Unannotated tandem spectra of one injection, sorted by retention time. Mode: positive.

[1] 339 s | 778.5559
strong (>30%): 133.0844 693.9868 778.5508
medium (5-30%): 117.0902 171.1730 177.1126 194.1209 199.1653 207.0999 275.1772 317.9411 415.2295 452.1888 467.9523

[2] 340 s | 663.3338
strong (>30%): 663.3333
medium (5-30%): 164.1173 165.1349 176.0086 186.1829 223.1255 227.1330 243.1495 249.1132 258.2947 282.1308 364.2224 438.2232 475.2339

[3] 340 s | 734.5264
strong (>30%): 177.1104 732.5522 734.5260
medium (5-30%): 133.0867 244.1713 283.1792 327.2553 328.1047 354.2074 421.1952 449.1279 509.3166 547.3040 549.3427

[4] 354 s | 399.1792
strong (>30%): 296.2948
medium (5-30%): 297.2992 399.1772
weak (<5%): 240.1479 298.2986

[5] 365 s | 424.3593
strong (>30%): 322.3124 407.3372
medium (5-30%): 127.1171 133.1020 139.0003 180.9776 190.9563 198.9976 199.9992 239.1440 265.2433 315.1794 323.2234 325.2000

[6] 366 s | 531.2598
strong (>30%): 531.2587
medium (5-30%): 115.0803 159.0738 261.1291 277.2105 283.1736 350.2076 403.7229 411.3033 452.3573 529.2363
weak (<5%): 363.2451 471.3295 493.3721

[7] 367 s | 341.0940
strong (>30%): 163.0735 341.0972
medium (5-30%): 108.0509 167.0840 168.0519 169.0898 175.0133 233.0281 265.0624 322.2291 339.1591
weak (<5%): 139.8484

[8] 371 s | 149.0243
strong (>30%): 149.0239
medium (5-30%): 107.0846 120.0386 121.0183

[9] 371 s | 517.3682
strong (>30%): 517.3724
medium (5-30%): 210.1239 227.2018 515.3548
weak (<5%): 125.1007 133.0884 171.1071 229.0625 240.1678 263.0732 293.1716 311.2570 313.1931 343.2401

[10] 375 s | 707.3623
strong (>30%): 707.3636
medium (5-30%): 587.4144
weak (<5%): 117.0899 177.1089 239.0879 309.1344 588.4131 589.4155 605.4250 606.4245 607.4282 608.4311 627.4702 628.4720

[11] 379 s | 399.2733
strong (>30%): 399.2711
medium (5-30%): 131.0718 167.1055 197.9638 198.0964 273.2552 296.2905 297.3024 309.2920 310.2920 311.2740 327.1067 375.2033 397.2285

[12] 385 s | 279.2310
strong (>30%): 153.1298 243.2138 261.2218 279.2343
medium (5-30%): 81.0722 83.0895 107.0939 109.1064 150.0253 193.1561 195.1312 205.0826 251.2442 262.2290

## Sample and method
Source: Homo sapiens
Acquired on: maXis
Study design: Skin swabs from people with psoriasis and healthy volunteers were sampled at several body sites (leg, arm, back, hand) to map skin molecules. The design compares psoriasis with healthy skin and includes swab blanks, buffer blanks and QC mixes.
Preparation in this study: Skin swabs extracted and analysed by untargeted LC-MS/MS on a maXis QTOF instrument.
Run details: clinical group: healthy; material: skin swab
Project: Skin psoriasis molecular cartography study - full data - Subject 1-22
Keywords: Skin, Psoriasis
MassIVE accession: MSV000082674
